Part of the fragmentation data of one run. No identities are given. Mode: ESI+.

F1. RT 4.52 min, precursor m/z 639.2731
(184.0711 0.188), (233.0816 0.087), (249.1410 0.089), (267.1581 0.082), (325.1939 0.324), (337.1025 0.330), (338.1060 0.168), (432.1526 0.101), (637.3930 0.134), (639.2786 1.000)

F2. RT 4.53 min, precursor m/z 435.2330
(105.0332 0.102), (161.0584 0.207), (181.0463 0.325), (201.0405 0.107), (215.0263 0.106), (247.0840 0.175), (279.1579 0.186), (377.2377 0.165), (433.2170 0.170), (435.2359 1.000)

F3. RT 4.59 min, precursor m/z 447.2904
(105.0305 0.047), (111.0827 0.049), (145.0683 0.043), (149.0573 0.048), (181.0511 0.043), (215.0204 0.064), (233.0752 0.060), (249.1447 0.047), (333.1665 0.042), (447.2903 1.000)

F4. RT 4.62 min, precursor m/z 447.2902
(105.0346 0.057), (163.0707 0.046), (189.0862 0.047), (190.9496 0.039), (209.1170 0.042), (227.1271 0.040), (233.1218 0.050), (273.1255 0.052), (427.2511 0.041), (447.2902 1.000)

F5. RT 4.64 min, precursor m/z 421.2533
(148.1220 0.105), (180.9907 0.093), (191.0164 0.090), (213.1099 0.090), (215.0304 0.105), (233.0813 0.090), (239.0065 0.119), (335.1748 0.107), (419.2417 0.380), (421.2529 1.000)

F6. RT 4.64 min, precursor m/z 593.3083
(189.1185 0.048), (251.1589 0.062), (277.1740 0.114), (278.1816 0.056), (337.1026 0.106), (365.1337 1.000), (365.1936 0.041), (366.1327 0.206), (367.1370 0.059), (591.3023 0.060)

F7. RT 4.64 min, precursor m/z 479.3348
(197.0155 0.063), (213.0463 0.049), (220.9955 0.046), (233.0749 0.047), (233.1515 0.060), (251.1238 0.067), (251.1601 1.000), (252.1692 0.138), (363.1783 0.047), (477.2394 0.068)

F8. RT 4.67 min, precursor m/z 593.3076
(179.0780 0.066), (251.1609 0.061), (267.1567 0.060), (277.1366 0.063), (277.1760 0.147), (337.1043 0.123), (365.1348 1.000), (366.1367 0.171), (367.1419 0.065), (591.3135 0.097)

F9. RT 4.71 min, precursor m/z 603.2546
(261.1071 0.154), (365.1342 1.000), (366.1376 0.191)

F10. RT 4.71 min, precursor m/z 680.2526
(337.1044 0.492), (338.1064 0.092), (365.1343 1.000), (366.1373 0.245)

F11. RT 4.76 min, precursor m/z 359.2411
(105.0339 1.000), (121.0656 0.074), (135.0813 0.073), (137.0613 0.140), (163.0742 0.360), (178.0793 0.059), (197.0133 0.073), (203.0250 0.083), (215.0193 0.068), (258.1053 0.060)

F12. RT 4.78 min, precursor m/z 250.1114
(105.0336 0.592), (106.0355 0.139), (164.0250 0.108), (181.0345 0.289), (199.0451 1.000), (200.0470 0.366), (201.0400 0.177), (221.0706 0.247), (239.0752 0.892), (240.0794 0.194)

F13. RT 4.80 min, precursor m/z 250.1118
(105.0336 1.000), (135.0516 0.196), (181.0328 0.324), (199.0431 0.732), (200.0454 0.364), (203.0513 0.135), (221.0640 0.441), (222.0669 0.145), (239.0759 0.653), (240.0795 0.246)

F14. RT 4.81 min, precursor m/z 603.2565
(243.1002 0.044), (261.1102 0.269), (365.1351 1.000), (366.1399 0.183)

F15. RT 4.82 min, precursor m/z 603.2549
(261.1079 0.135), (365.1347 1.000), (366.1405 0.167)

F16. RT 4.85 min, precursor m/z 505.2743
(261.1075 0.737), (262.1119 0.155), (263.1147 0.252), (264.1234 0.080), (265.1388 0.173), (265.1785 0.086), (267.1248 0.081), (267.1566 1.000), (268.1579 0.105), (269.1608 0.069)

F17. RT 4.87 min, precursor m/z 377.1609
(105.0335 0.172), (179.0005 0.118), (197.0113 0.235), (197.0810 0.343), (209.0680 0.152), (215.0219 0.508), (258.1007 1.000), (277.0734 0.208), (295.0840 0.620), (313.0949 0.318)

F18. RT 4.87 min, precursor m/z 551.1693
(179.0020 0.155), (197.0118 0.187), (215.0223 0.850), (261.1076 0.290), (295.0830 0.995), (313.0550 0.252), (313.0946 1.000), (314.0962 0.192), (331.0609 0.792), (333.0553 0.206)

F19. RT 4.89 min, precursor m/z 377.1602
(105.0353 0.193), (160.9912 0.113), (197.0113 0.182), (197.0835 0.302), (209.0665 0.110), (215.0226 0.532), (258.0997 1.000), (277.0734 0.186), (295.0838 0.522), (313.0947 0.260)

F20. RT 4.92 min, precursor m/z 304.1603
(105.0332 0.305), (157.0526 0.172), (199.0434 0.250), (209.0696 0.218), (215.0220 0.523), (217.0721 0.149), (219.0902 0.455), (251.0987 0.171), (263.0804 1.000), (287.1137 0.145)

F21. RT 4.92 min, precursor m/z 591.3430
(231.1113 0.047), (261.1087 1.000), (262.1101 0.094), (271.1387 0.071), (335.2038 0.095), (337.1037 0.073), (353.2275 0.863), (354.2297 0.188), (365.1400 0.056), (371.2238 0.148)

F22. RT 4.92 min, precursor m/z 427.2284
(211.0621 0.237), (211.0908 0.634), (215.0299 0.201), (247.0897 0.291), (267.1149 0.354), (334.1855 0.205), (351.1813 0.186), (369.1940 0.226), (387.1974 0.193), (427.2293 1.000)

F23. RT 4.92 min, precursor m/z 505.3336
(215.0196 0.078), (261.1071 0.350), (262.1098 0.061), (263.0878 0.048), (263.1068 0.043), (265.1407 0.084), (267.1553 0.500), (295.0843 0.048), (465.1726 0.054), (505.3334 1.000)

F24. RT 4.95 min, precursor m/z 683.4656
(337.1045 0.150), (338.1075 0.080), (353.2279 1.000), (354.2272 0.175), (365.1330 0.271), (366.1400 0.239), (367.1383 0.137), (369.1938 0.069), (371.2271 0.131), (372.2264 0.080)

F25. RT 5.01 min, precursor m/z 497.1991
(149.0923 0.076), (179.1051 0.079), (233.0718 0.077), (259.0924 0.185), (261.1089 1.000), (262.1147 0.130), (317.1280 0.083), (377.1560 0.168), (437.1813 0.245), (497.1943 0.227)

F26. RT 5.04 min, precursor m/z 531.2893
(183.0938 0.102), (233.0723 0.278), (242.0109 0.109), (259.0878 0.133), (261.1077 1.000), (275.1235 0.111), (278.0553 0.113), (289.1039 0.117), (295.1513 0.151), (409.0786 0.157)

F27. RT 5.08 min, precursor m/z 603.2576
(259.0954 0.207), (261.1103 0.199), (365.1353 1.000), (366.1373 0.194)

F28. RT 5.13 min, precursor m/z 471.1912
(227.0533 0.254), (233.0767 0.331), (245.0709 0.114), (259.0897 0.131), (261.1079 1.000), (262.1127 0.112), (263.0793 0.239), (299.1523 0.099), (301.0944 0.116), (471.1914 0.168)

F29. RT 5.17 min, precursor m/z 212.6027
(95.0526 0.071), (105.0337 1.000), (106.0350 0.106), (109.1022 0.059), (118.0776 0.056), (149.0610 0.225), (189.0602 0.051), (190.0526 0.051), (201.0385 0.045), (205.0343 0.090)

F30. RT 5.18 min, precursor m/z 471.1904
(227.0606 0.320), (227.0943 0.112), (233.0791 0.293), (245.0695 0.684), (261.1078 1.000), (263.0788 0.567), (283.0791 0.150), (301.0947 0.847), (319.1064 0.205), (471.1907 0.389)

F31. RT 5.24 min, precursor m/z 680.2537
(337.1030 0.590), (338.1083 0.099), (351.2105 0.058), (365.1339 1.000), (366.1389 0.264)

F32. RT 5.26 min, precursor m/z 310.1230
(86.9896 0.200), (100.0207 0.195), (105.0333 0.154), (116.0154 1.000), (117.0714 0.111), (118.0340 0.143), (147.1195 0.094), (166.9557 0.508), (167.9576 0.099), (243.0290 0.095)

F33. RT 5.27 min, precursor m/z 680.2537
(337.1027 0.549), (351.2116 0.048), (365.1340 1.000), (366.1359 0.236)

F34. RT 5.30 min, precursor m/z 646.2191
(149.0590 0.967), (150.0602 0.234), (177.0282 0.358), (276.0375 0.149), (331.1486 0.166), (332.1027 0.791), (332.1422 0.161), (335.1855 0.375), (337.1051 1.000), (365.1303 0.230)

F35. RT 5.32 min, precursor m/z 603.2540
(149.0565 0.044), (261.1075 0.216), (262.1142 0.050), (337.1096 0.042), (365.1340 1.000), (366.1348 0.147)

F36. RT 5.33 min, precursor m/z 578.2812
(95.0499 0.091), (143.0821 0.121), (261.1073 0.522), (262.1143 0.133), (265.1414 0.078), (337.1026 1.000), (338.1072 0.339), (339.1069 0.077), (365.1349 0.294), (366.1393 0.215)

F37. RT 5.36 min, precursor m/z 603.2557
(177.1135 0.048), (189.1183 0.050), (203.0834 0.046), (261.1093 0.268), (261.1427 0.049), (337.1071 0.148), (351.2100 0.053), (365.1345 1.000), (366.1393 0.245), (367.1343 0.056)

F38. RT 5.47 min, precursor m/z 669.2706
(149.0617 0.055), (227.1427 0.110), (337.1033 0.598), (338.1060 0.150), (353.0973 1.000), (354.1002 0.193), (549.2271 0.260), (609.2493 0.360), (610.2552 0.076), (669.2701 0.475)

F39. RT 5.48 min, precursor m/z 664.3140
(227.1378 0.059), (335.2167 0.044), (337.1034 0.467), (338.1031 0.043), (353.0974 1.000), (354.1021 0.150)

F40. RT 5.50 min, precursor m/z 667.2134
(337.1027 0.517), (338.1064 0.083), (353.0980 1.000), (354.1013 0.193), (609.2493 0.068)

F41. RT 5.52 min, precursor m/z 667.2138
(227.1414 0.105), (337.1037 0.482), (338.1075 0.094), (353.0987 1.000), (354.1012 0.209), (609.2515 0.117)

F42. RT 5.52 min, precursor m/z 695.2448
(133.0871 0.040), (337.1017 0.050), (353.0975 1.000), (354.1050 0.147), (365.1326 0.751), (366.1389 0.187), (381.1239 0.045)

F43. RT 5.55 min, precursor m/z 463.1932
(132.1011 0.061), (151.0727 0.063), (175.0828 0.062), (193.1174 0.059), (233.0811 0.072), (234.0830 0.056), (245.1215 0.064), (347.1156 0.069), (461.2589 0.110), (463.1896 1.000)

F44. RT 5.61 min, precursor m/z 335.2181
(105.0326 0.632), (106.0380 0.315), (109.0662 0.100), (123.0389 0.104), (149.0583 0.776), (150.0634 1.000), (161.1601 0.094), (263.0859 0.102), (333.2026 0.145), (335.2166 0.184)

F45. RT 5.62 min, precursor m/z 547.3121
(189.1101 0.041), (213.1103 0.058), (227.1293 0.089), (233.0769 0.067), (245.1313 0.052), (261.1115 0.074), (337.1028 1.000), (338.1081 0.121)

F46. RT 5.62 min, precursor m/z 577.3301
(149.0596 0.078), (233.0766 0.126), (261.1071 0.346), (262.1092 0.080), (337.1035 1.000), (338.1067 0.199), (365.1339 0.420), (366.1396 0.109), (575.3184 0.050), (577.3257 0.101)

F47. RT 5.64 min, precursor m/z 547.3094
(189.1127 0.050), (227.1245 0.084), (233.0784 0.142), (261.1071 0.088), (337.1027 1.000), (338.1083 0.199), (355.2073 0.054)

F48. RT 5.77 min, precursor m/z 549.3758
(233.0839 0.074), (279.1559 0.045), (337.1035 1.000), (338.1069 0.192), (339.1148 0.043), (547.3568 0.284), (549.3732 0.360)

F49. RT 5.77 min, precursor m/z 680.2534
(337.1035 0.530), (338.1083 0.136), (365.1353 1.000), (366.1373 0.189), (367.1402 0.041)

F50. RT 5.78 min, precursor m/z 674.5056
(117.0915 0.233), (125.0979 0.164), (133.0881 0.146), (149.0591 0.330), (163.0750 0.803), (164.0852 0.141), (177.1104 0.167), (337.1028 0.267), (365.1340 1.000), (397.2140 0.179)

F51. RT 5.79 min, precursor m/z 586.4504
(195.1000 0.158), (227.1279 0.201), (245.1373 0.153), (261.1117 0.132), (337.1021 1.000), (338.1070 0.523), (339.1095 0.287), (568.3662 0.130), (583.3056 0.158), (584.2981 0.152)

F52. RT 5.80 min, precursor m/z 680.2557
(337.1038 0.594), (338.1063 0.118), (365.1342 1.000), (366.1371 0.311), (367.1401 0.042)

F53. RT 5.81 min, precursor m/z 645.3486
(149.0597 1.000), (171.0993 0.146), (213.1127 0.138), (227.1254 0.130), (333.2025 0.211), (335.1838 0.119), (337.1049 0.717), (338.1015 0.158), (365.1293 0.279), (642.3495 0.115)

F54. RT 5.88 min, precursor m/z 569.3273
(211.0895 0.091), (227.1248 0.095), (261.1066 0.087), (337.1043 0.172), (359.2426 0.143), (382.2266 0.077), (409.2173 0.317), (567.3089 0.089), (567.3550 0.154), (569.3268 1.000)

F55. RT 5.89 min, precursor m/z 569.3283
(149.0625 0.151), (227.1251 0.098), (337.1008 0.208), (354.1994 0.105), (371.1839 0.097), (381.2251 0.304), (382.2259 0.129), (409.2080 0.319), (567.3312 0.090), (569.3314 1.000)

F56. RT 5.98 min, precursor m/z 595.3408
(125.0989 0.163), (211.1348 0.112), (227.1245 0.272), (245.1429 0.108), (247.1009 0.133), (337.0953 0.226), (351.2080 0.138), (365.1355 0.211), (593.3242 0.147), (595.3401 1.000)

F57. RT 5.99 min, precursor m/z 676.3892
(163.0746 0.106), (227.1262 0.045), (333.1990 0.041), (337.1036 0.609), (338.1063 0.087), (365.1351 1.000), (366.1391 0.141)

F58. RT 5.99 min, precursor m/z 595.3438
(125.0967 0.458), (189.1099 0.333), (227.1273 1.000), (337.0963 0.365), (365.1365 0.358), (369.2215 0.290), (387.2404 0.442), (409.2166 0.565), (437.2064 0.395), (595.3420 0.826)

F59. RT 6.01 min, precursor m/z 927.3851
(337.1049 0.037), (425.2185 0.038), (486.2517 0.042), (613.2850 0.175), (807.3538 0.034), (867.3625 0.157), (868.3574 0.081), (869.3677 0.035), (923.0154 0.109), (927.3813 1.000)

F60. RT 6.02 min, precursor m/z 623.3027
(193.1186 0.132), (307.0886 0.325), (307.1529 0.159), (307.1916 0.176), (337.1032 0.805), (379.1173 0.155), (435.1991 0.433), (620.3147 0.144), (621.3216 0.146), (623.2947 1.000)

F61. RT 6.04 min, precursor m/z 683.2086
(217.0462 0.221), (337.1029 1.000), (338.1068 0.236), (365.1009 0.065), (365.1349 0.267), (366.1383 0.252), (369.0940 0.141)

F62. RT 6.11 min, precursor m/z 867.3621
(177.0543 0.096), (245.1492 0.086), (289.1744 0.146), (309.1746 0.076), (366.2148 0.076), (387.1781 0.080), (437.1956 0.146), (453.1867 0.223), (641.2953 0.093), (867.3598 1.000)

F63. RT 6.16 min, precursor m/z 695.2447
(335.2176 0.080), (337.1035 0.231), (338.1049 0.048), (381.1293 1.000), (382.1324 0.214)

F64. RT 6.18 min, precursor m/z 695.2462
(337.1039 0.181), (381.1296 1.000), (382.1324 0.242)

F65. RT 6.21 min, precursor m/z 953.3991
(274.1638 0.081), (381.1267 0.080), (391.2510 0.078), (463.2637 0.100), (465.2674 0.076), (663.0498 0.081), (689.3074 0.083), (692.4174 0.085), (894.3802 0.098), (953.3969 1.000)

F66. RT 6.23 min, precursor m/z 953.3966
(155.1064 0.097), (233.0858 0.089), (265.1348 0.085), (381.1279 0.112), (477.2345 0.077), (507.1652 0.093), (591.3320 0.092), (639.3187 0.090), (685.4412 0.083), (953.3987 1.000)

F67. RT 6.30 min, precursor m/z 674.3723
(149.0599 0.299), (163.0747 1.000), (227.1260 0.498), (337.1029 0.229), (343.1476 0.142), (357.1950 0.136), (365.1330 0.444), (415.2327 0.143), (469.2408 0.119), (619.2173 0.161)

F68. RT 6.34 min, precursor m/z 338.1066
(105.0339 1.000), (106.0425 0.497), (149.0566 0.606), (150.0571 0.560), (150.0742 0.514), (152.0721 0.457), (168.0009 0.463), (182.9933 0.577), (282.0262 0.429), (287.1554 0.531)

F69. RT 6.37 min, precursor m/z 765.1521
(451.0348 0.300), (452.0344 0.068), (469.0471 1.000), (470.0490 0.176), (471.0411 0.065)

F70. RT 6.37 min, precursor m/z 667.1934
(334.0952 0.059), (337.1013 0.091), (351.1186 0.117), (353.0768 1.000), (354.0822 0.166), (355.0740 0.045), (355.2141 0.071), (373.2229 0.150), (374.2292 0.042), (391.2349 0.095)

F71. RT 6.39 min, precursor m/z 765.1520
(337.1044 0.056), (371.0801 0.045), (451.0355 0.327), (452.0365 0.071), (469.0471 1.000), (470.0471 0.264), (471.0495 0.056)

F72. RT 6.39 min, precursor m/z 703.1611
(149.0584 0.064), (337.1044 0.042), (389.0450 0.305), (390.0492 0.086), (391.0415 0.054), (407.0549 1.000), (408.0610 0.185), (409.0542 0.282), (410.0544 0.048), (425.0660 0.051)

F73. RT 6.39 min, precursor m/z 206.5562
(77.0407 0.300), (95.0506 0.359), (105.0335 0.703), (106.0353 0.185), (147.9815 0.203), (160.9893 1.000), (178.9989 0.982), (197.0104 0.997), (198.0133 0.236), (202.0139 0.238)

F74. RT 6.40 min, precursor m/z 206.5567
(77.0414 0.102), (105.0340 1.000), (106.0374 0.120), (160.9880 0.313), (161.9925 0.084), (179.0020 0.299), (184.0001 0.099), (197.0127 0.667), (199.0450 0.104), (202.0145 0.374)

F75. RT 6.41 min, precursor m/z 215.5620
(105.0331 1.000), (106.0379 0.086), (147.9852 0.107), (159.1223 0.081), (160.9918 0.660), (165.9940 0.114), (179.0018 0.482), (184.0061 0.185), (197.0106 0.917), (202.0123 0.150)

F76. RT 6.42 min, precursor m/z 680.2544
(337.1036 0.520), (338.1096 0.091), (365.1349 1.000), (366.1391 0.250)

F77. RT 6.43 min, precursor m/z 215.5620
(77.0381 0.100), (105.0344 0.685), (115.0585 0.066), (160.9906 0.306), (166.9978 0.072), (179.0010 0.265), (197.0122 1.000), (198.0196 0.064), (202.0134 0.078), (202.0316 0.080)

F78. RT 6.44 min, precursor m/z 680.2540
(337.1043 0.444), (338.1064 0.100), (365.1350 1.000), (366.1392 0.201)

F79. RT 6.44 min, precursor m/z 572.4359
(133.0857 0.057), (149.0588 0.142), (227.1258 0.064), (245.1390 0.052), (259.0941 0.052), (261.1082 0.531), (313.2725 0.073), (334.0957 0.072), (337.1027 1.000), (338.1089 0.149)

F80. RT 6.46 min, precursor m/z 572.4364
(89.0602 0.066), (105.0338 0.098), (133.0870 0.085), (149.0609 0.175), (227.1263 0.066), (261.1095 0.460), (262.1078 0.060), (313.2735 0.151), (337.1037 1.000), (338.1057 0.103)

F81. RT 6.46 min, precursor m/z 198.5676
(81.0725 0.228), (101.0250 0.233), (105.0327 1.000), (163.0272 0.600), (165.0238 0.163), (173.0200 0.247), (174.0213 0.156), (179.0082 0.161), (181.0348 0.663), (183.0409 0.314)

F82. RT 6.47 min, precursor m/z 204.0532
(105.0343 1.000), (160.9911 0.709), (163.0779 0.186), (165.9933 0.258), (179.0002 0.946), (181.9714 0.190), (182.0160 0.188), (182.9805 0.219), (197.0112 0.713), (202.0123 0.407)

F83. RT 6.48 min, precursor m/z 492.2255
(105.0334 0.068), (149.0595 0.198), (334.0955 1.000), (335.0981 0.103), (389.0876 0.043), (475.1058 0.093), (489.3394 0.067)

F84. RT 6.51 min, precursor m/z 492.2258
(149.0604 0.188), (155.1054 0.099), (233.0762 0.105), (334.0948 0.752), (334.1570 0.097), (335.1015 0.240), (475.1061 0.117), (489.3414 1.000), (490.2910 0.117), (490.3413 0.440)

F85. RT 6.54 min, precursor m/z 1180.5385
(563.2957 0.548), (623.3243 0.729), (683.3334 0.720), (684.3444 0.711), (743.3927 0.720), (803.3779 0.720), (804.3752 0.642), (863.4075 0.645), (1043.4927 0.481), (1180.5376 1.000)

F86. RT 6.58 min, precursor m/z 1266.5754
(337.0985 0.565), (469.2671 0.354), (709.3642 0.464), (710.3639 0.267), (769.3768 0.328), (829.4012 0.609), (889.4284 0.335), (1069.4545 0.328), (1189.5178 0.489), (1266.5748 1.000)

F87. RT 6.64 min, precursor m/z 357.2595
(105.0329 1.000), (105.0744 0.088), (112.9919 0.072), (149.0607 0.227), (163.0761 0.283), (199.0482 0.072), (235.2062 0.086), (262.1244 0.071), (286.0721 0.083), (357.2588 0.816)

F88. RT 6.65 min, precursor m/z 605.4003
(121.0653 0.132), (133.0815 0.127), (291.1898 0.196), (295.1568 0.109), (337.0994 0.518), (338.1066 0.323), (365.1339 1.000), (366.1412 0.213), (602.3747 0.115), (603.3731 0.171)

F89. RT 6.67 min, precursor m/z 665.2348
(337.1037 0.587), (338.1081 0.102), (351.1186 1.000), (352.1217 0.199)

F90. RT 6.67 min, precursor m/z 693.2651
(337.1039 0.049), (351.1185 0.598), (352.1230 0.176), (365.1338 1.000), (366.1365 0.177), (367.1340 0.064), (691.4089 0.047)

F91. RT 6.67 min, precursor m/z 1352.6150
(377.2310 0.280), (795.4015 0.274), (855.4176 0.283), (915.4301 0.301), (975.4562 0.319), (1035.4796 0.297), (1155.5485 0.360), (1275.5741 0.398), (1350.5072 0.295), (1352.6147 1.000)

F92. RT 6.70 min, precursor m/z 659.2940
(149.0611 0.144), (163.0758 0.089), (289.1157 0.085), (337.1020 0.130), (345.1786 1.000), (346.1821 0.129)

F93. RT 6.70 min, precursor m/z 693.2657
(337.0997 0.044), (351.1198 0.672), (352.1204 0.151), (365.1346 1.000), (366.1379 0.190)

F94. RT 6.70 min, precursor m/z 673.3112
(149.0602 0.113), (163.0753 0.198), (289.1122 0.057), (345.1795 1.000), (346.1839 0.192), (347.1839 0.063), (351.1167 0.136), (352.1187 0.042)

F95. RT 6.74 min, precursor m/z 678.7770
(133.0862 0.232), (177.1117 0.151), (221.1357 0.059), (247.2036 0.061), (291.2310 0.116), (337.1039 0.596), (338.1087 0.089), (351.1146 0.058), (365.1351 1.000), (366.1398 0.190)

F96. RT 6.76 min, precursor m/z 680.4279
(131.0719 0.049), (133.0854 0.178), (177.1116 0.163), (221.1365 0.052), (247.2067 0.051), (291.2311 0.082), (337.1032 0.456), (338.1053 0.100), (365.1346 1.000), (366.1379 0.182)

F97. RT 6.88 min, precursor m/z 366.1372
(95.0846 0.096), (105.0334 0.598), (106.0358 0.100), (135.1231 0.113), (163.0715 0.140), (164.9938 0.107), (179.0001 0.135), (216.0246 0.116), (243.0958 0.151), (366.1375 1.000)

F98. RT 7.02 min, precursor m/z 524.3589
(105.0328 0.215), (133.0852 0.256), (163.0749 0.629), (177.1105 0.200), (291.2308 0.271), (354.1367 1.000), (355.1354 0.317), (487.1584 0.967), (488.1612 0.390), (489.1612 0.299)

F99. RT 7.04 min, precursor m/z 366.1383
(77.0376 0.098), (105.0353 0.942), (133.1050 0.077), (163.0761 0.109), (164.9870 0.091), (200.9976 0.067), (215.0204 0.160), (219.0139 0.126), (243.0995 0.317), (366.1380 1.000)

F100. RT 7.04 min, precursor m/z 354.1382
(105.0337 1.000), (106.0368 0.062), (163.0748 0.449), (199.0454 0.155), (239.0759 0.069), (303.0706 0.104), (325.0880 0.040), (343.1038 0.089)

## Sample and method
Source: Homo sapiens
Acquired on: maXis
Study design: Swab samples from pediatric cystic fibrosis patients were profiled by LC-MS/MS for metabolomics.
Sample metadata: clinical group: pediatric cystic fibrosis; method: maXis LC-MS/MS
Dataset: Pediatric CF samples
Repository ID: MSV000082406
